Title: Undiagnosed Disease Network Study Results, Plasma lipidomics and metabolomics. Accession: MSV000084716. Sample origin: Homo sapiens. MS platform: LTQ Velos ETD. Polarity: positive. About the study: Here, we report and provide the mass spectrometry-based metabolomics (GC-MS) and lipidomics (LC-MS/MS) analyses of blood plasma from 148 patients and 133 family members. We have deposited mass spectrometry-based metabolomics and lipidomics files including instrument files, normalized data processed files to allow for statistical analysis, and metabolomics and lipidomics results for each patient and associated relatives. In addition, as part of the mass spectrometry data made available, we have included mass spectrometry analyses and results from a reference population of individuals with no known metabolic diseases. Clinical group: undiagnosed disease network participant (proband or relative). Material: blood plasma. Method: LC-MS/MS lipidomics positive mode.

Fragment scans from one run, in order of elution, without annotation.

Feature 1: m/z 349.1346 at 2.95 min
124.8543 5
139.0851 5
163.0530 8
172.9881 4
191.2109 5
215.1910 5
219.2557 7
220.1339 5
231.1951 10
232.1416 4
233.0898 4
247.1310 5
273.0305 9
284.9720 11
289.0221 18
291.1426 17
293.3180 3
295.1093 6
301.1320 4
303.1972 21
305.2328 6
313.2348 20
314.1874 7
317.2510 5
321.1227 10
329.1928 4
331.1334 100
332.2279 4

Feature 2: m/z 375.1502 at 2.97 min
170.9558 7
199.0939 7
249.1745 6
252.1719 7
254.9582 7
259.1493 6
263.1758 7
276.9263 17
279.1191 9
284.8618 9
287.0552 9
289.7825 11
291.0646 11
297.1348 7
307.1084 8
311.1581 7
313.1477 7
315.1947 8
317.1316 12
333.1393 8
338.3602 8
339.3317 13
340.2091 5
343.1568 27
347.2357 17
349.0240 8
357.0522 100
358.0998 24

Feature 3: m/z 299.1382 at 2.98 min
172.9746 4
187.2073 2
240.1601 100
241.2657 4
245.1878 3
255.1365 7
257.1973 5
258.9601 5
269.2574 5
283.1335 27
284.1090 14

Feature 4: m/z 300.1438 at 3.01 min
127.1063 3
139.1156 3
159.0773 2
168.0905 7
199.8159 2
242.1079 3
255.1266 2
259.2717 4
268.1422 2
277.2779 3
282.1782 21
283.1931 100

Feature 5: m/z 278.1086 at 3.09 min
121.9643 45
235.2050 100

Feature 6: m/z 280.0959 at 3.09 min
201.0463 4
280.0962 100

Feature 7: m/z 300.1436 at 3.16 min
99.0205 14
114.1099 3
132.1749 2
164.2096 8
165.1997 6
168.1098 5
215.1726 3
230.1526 4
237.2410 8
241.2450 8
244.1282 6
253.1794 5
254.2719 6
256.2199 2
258.0175 4
258.9234 5
265.8616 3
281.2819 3
282.3385 55
283.1896 100
283.9355 4
284.9589 4

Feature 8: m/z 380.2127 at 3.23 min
102.1274 100
262.0902 23
279.0927 38
282.8810 3
318.8948 3
334.1360 3
356.9190 9
362.8097 10

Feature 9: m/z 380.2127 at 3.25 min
102.0701 71
262.1104 4
279.0761 100
362.1988 10
363.0979 4

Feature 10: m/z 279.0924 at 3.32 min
145.1238 20
149.0408 59
181.2210 8
200.9857 10
204.9924 100
221.1914 8
261.1685 13

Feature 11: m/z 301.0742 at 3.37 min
240.2325 1
301.0750 100

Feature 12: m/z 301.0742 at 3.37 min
145.1235 2
153.1168 1
162.9902 1
165.0136 1
168.9491 2
171.1016 5
179.1827 1
202.1363 2
205.2418 3
217.0976 3
222.7818 1
236.8617 2
240.2849 57
241.0660 5
253.1288 3
254.1385 3
255.2914 7
257.0144 1
259.0936 2
263.0818 4
266.3029 2
273.1702 2
283.0385 19
284.1337 10
301.0780 100

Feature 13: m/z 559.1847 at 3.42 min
279.0929 53
280.0962 100
281.0995 49

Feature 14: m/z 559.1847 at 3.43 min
279.0226 58
280.0151 100
281.0085 49
541.2147 3

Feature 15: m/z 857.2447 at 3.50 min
211.0732 14
253.2505 23
321.1318 13
403.2637 16
478.9797 22
535.2532 30
545.0900 47
578.9402 74
601.3506 16
617.1505 20
642.9330 23
647.9380 13
710.8405 28
727.8038 14
737.0750 26
752.6828 18
754.0209 20
758.8445 68
759.4991 100
767.3207 21
770.3490 13
772.8474 19
785.2397 12
798.7899 19
811.2990 22
813.2932 24
821.4471 18
839.1080 43

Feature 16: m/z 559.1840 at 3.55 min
279.0930 53
280.0961 100
281.0995 47

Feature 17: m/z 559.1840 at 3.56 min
279.0901 53
280.1020 100
281.0857 51
541.1925 2

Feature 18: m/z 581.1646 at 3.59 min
301.0751 50
302.0784 100
303.0815 50

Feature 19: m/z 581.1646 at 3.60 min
301.0371 73
301.9922 100
302.9731 31

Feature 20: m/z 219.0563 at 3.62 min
108.9031 26
125.0170 5
134.9827 51
137.0669 4
145.1090 11
149.0953 7
159.1096 58
163.1567 49
175.1792 14
191.1646 81
201.0558 100
201.7640 3

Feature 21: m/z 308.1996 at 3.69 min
101.9947 16
128.9563 43
135.0471 2
144.1019 4
170.9940 62
176.0055 100
187.0812 2
190.1946 2
191.9909 4
195.1124 2
205.0323 2
208.0477 4
218.0740 61
218.9253 2
223.0382 2
231.1479 2
244.8189 4
248.0498 2
249.2010 4
272.0930 3
273.3201 4
276.2935 3
290.0975 28
291.1661 13

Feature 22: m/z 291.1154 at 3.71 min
115.0722 13
123.1344 15
125.1113 9
135.0543 9
149.1244 13
168.8710 9
171.1864 13
189.1666 11
200.1278 8
203.0471 15
205.0664 15
213.0545 10
215.1396 14
225.1417 8
228.2291 18
231.1039 18
232.1804 11
233.1436 17
245.2919 17
248.2791 9
249.2190 17
250.0326 26
255.1931 14
258.2715 16
259.2782 20
262.9341 28
273.0742 100
274.2474 31

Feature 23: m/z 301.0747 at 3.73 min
240.2320 6
301.0751 100

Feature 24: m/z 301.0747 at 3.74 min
113.1411 3
163.1852 5
164.8665 4
169.0029 5
228.1066 2
240.2629 100
241.0871 5
255.2215 3
273.1240 3
283.0112 27
284.0805 3

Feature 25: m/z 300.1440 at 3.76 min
137.0448 4
150.9848 4
157.0208 10
160.2099 12
164.8000 9
169.0855 6
172.0432 8
184.1100 3
200.0212 4
223.1536 6
226.1506 13
230.2150 3
231.8615 7
235.9062 10
240.2066 14
241.1268 15
244.0585 4
254.1876 10
256.0926 14
258.1299 8
264.2228 19
267.2517 9
268.0966 14
281.2088 5
282.2523 100
283.0208 100
283.8801 4
291.8698 5

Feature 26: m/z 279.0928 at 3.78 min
95.0527 2
148.9474 24
203.9181 5
205.0233 100
219.0750 4
261.0780 5

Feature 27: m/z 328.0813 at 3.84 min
98.9837 1
226.8854 1
291.1154 1
328.0822 100

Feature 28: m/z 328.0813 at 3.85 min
72.0886 6
98.9761 14
123.0998 17
159.1748 11
168.1586 6
175.1171 16
196.2228 5
208.2670 11
242.9085 32
250.1374 9
251.0130 23
252.0399 89
253.0707 40
254.2942 39
265.1043 7
265.9913 5
267.1776 20
282.2445 31
283.2939 23
285.3034 7
288.0346 12
292.1997 11
293.1880 12
296.1900 15
299.2844 15
300.1238 39
310.2934 100
311.1911 53

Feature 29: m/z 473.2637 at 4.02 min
170.9658 4
235.1765 4
285.2974 16
323.2513 4
329.2769 5
338.0022 4
339.3191 5
341.2920 11
343.2831 7
353.2346 12
357.2116 6
371.2230 8
375.2148 8
381.3330 5
388.1230 5
409.3829 6
413.1422 10
413.9700 5
415.1757 11
417.3391 4
427.4865 12
431.6667 12
437.4073 54
445.4989 5
454.7828 28
455.4088 100
456.2616 7
463.7020 6

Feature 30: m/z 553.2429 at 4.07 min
117.0537 7
164.9284 8
171.9492 7
195.0424 18
255.9434 8
266.7531 7
275.0829 7
311.2852 7
349.3739 8
369.1815 9
370.8079 6
418.2916 7
422.9023 8
439.1268 45
462.2601 6
493.0658 12
495.1901 100
532.9164 8
539.1207 6

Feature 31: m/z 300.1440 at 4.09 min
142.0971 3
156.1203 2
168.0214 3
199.0800 2
208.2090 3
254.2341 14
264.7361 7
282.1856 33
283.1876 100
284.9008 3
291.2742 3

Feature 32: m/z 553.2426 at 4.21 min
195.0415 25
242.2961 7
248.1991 8
261.1168 6
265.9872 7
275.9348 8
439.1317 36
459.8369 7
459.8915 6
462.1424 6
495.1902 100

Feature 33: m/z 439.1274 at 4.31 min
164.9844 3
179.0547 3
194.9964 62
209.1049 2
259.1587 2
283.0933 7
313.1049 100
383.0475 35

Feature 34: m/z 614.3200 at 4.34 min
91.9933 5
107.0968 6
121.0848 6
126.9569 5
127.0148 14
154.9837 5
197.0569 15
227.0679 100
245.0942 18
401.2083 99
419.7717 5
527.2167 73
538.5941 6
602.9498 6

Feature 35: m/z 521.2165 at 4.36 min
123.0684 8
151.1252 4
164.0266 4
193.1399 5
207.1698 5
231.2047 8
260.1715 5
264.2731 6
279.2848 15
287.2682 8
345.3422 4
347.2614 54
363.3318 5
391.6816 18
392.3497 4
393.2794 6
413.8792 21
420.8655 5
423.1181 6
456.3725 6
457.4668 5
461.1161 6
463.1813 4
485.3855 20
489.3805 7
502.4000 70
503.4020 100
504.4225 11

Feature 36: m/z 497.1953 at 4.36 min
127.0155 12
165.0309 6
179.0466 9
180.0495 4
181.0259 26
182.0294 9
183.0303 6
195.0417 57
196.0450 27
197.0461 20
209.0573 6
227.0469 3
245.0932 3
283.1096 8
284.1126 10
285.1151 5
313.1198 17
314.1233 33
315.1254 21
369.1826 20
370.1856 60
371.1880 59
384.0692 4
385.0706 4
439.1277 17
440.1315 84
441.1331 100
497.1965 93

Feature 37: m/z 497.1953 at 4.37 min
195.0004 3
369.1801 3
370.1751 12
371.1857 5
439.1648 24
440.1278 100
441.0769 56

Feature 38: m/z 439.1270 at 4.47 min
165.0372 4
194.9702 92
208.9676 2
283.0515 8
313.0495 100
382.9692 37

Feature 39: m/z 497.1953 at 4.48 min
127.0153 9
165.0311 7
179.0468 7
180.0500 3
181.0260 21
182.0296 7
183.0304 5
195.0416 62
196.0450 31
197.0461 23
209.0571 5
245.0940 3
246.0966 3
283.1089 7
284.1129 8
285.1149 6
313.1193 14
314.1232 25
315.1249 17
369.1821 17
370.1855 48
371.1880 47
384.0686 4
385.0704 3
439.1284 13
440.1314 68
441.1330 100
497.1964 83

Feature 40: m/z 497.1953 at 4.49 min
194.9670 3
369.1802 3
370.1469 11
371.1385 6
439.1316 22
440.1005 100
441.0525 67

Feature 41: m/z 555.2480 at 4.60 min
456.9902 7
495.1446 34
496.1759 99
497.1291 100
537.3755 6

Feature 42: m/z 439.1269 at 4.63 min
164.9529 4
195.0059 100
245.1216 2
259.1621 3
283.2744 3
313.1536 45
383.0785 41
421.3735 2

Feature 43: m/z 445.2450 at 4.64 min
189.1874 7
223.0554 8
269.1204 8
271.2230 6
280.1220 7
297.1679 5
321.2264 4
325.2272 7
329.1117 6
343.1677 8
347.1788 13
357.2856 4
363.4224 5
382.2576 4
383.1422 13
385.1075 20
385.8928 6
387.1724 6
391.2153 11
399.3424 5
401.1920 9
409.3401 45
410.1604 5
413.2922 4
427.2533 100
428.4832 8
429.1414 91
436.7530 19

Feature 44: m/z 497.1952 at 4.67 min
112.9995 3
165.0312 9
166.0350 3
167.0358 3
179.0470 3
181.0261 8
182.0288 3
183.0304 3
189.0312 3
195.0418 90
196.0451 45
197.0463 40
245.0939 6
246.0968 5
247.0992 4
285.1161 3
313.1201 6
314.1233 8
315.1258 8
369.1823 6
370.1859 12
371.1884 24
384.0688 3
385.0710 5
439.1302 6
440.1318 39
441.1333 100
497.1964 70

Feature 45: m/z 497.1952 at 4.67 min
195.0202 6
196.0374 3
370.2087 4
371.2055 3
439.1778 21
440.1507 97
441.1273 100

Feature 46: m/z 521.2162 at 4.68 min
189.1421 6
207.2045 9
264.3010 7
265.0676 9
279.2411 19
303.2423 9
329.3092 16
335.1825 4
347.2601 73
401.0989 7
423.2248 5
433.2838 6
447.2900 6
448.3411 5
457.5349 8
459.8996 5
461.0941 10
467.2676 6
477.0572 5
479.1522 6
484.5544 5
485.2260 13
489.2910 8
502.3629 56
503.4035 100
504.2232 9
512.1965 5
512.8334 8

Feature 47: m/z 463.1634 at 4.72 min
188.9241 6
245.0171 4
252.9761 7
274.9109 36
350.9009 17
406.3233 2
407.0201 100
445.1434 4

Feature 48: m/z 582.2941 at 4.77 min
446.4770 2
462.2130 9
463.2211 4
484.1230 10
485.0448 5
490.3364 2
495.0724 100
497.0529 7
509.2099 11
518.5790 3
522.5352 7
523.3275 3
538.3910 3
546.4266 6
547.3721 3
564.2374 15
565.3025 9

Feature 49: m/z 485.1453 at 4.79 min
175.0998 3
220.2079 2
233.1494 5
265.1101 3
425.0414 4
440.3371 3
441.3877 3
449.3653 2
466.3032 10
467.2720 100
468.3425 41
476.8222 6

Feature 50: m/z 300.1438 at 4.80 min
74.1052 5
112.0855 4
137.8525 3
161.9853 3
165.1330 4
166.1546 4
168.0726 12
169.0246 11
192.1083 6
199.0605 5
201.1586 5
208.1870 6
210.1320 6
211.9973 9
225.2563 7
241.1105 14
242.0810 5
244.1699 6
254.1243 4
254.7368 5
258.0804 4
259.0862 9
265.2160 4
270.0984 5
280.2507 6
282.2120 52
283.1980 74
300.1445 100

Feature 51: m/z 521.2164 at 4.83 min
109.0915 3
136.8767 2
189.0688 6
207.0154 13
264.2647 6
279.2265 15
282.8833 3
297.2415 7
311.1948 6
329.2415 11
347.2149 100
357.3528 3
373.2755 3
391.1618 3
421.7674 3
422.9187 4
448.2503 3
457.3790 11
458.9725 5
461.0506 6
467.3472 9
477.3763 5
484.3994 4
485.3955 15
489.6858 3
502.5085 15
503.3490 72
504.2631 6
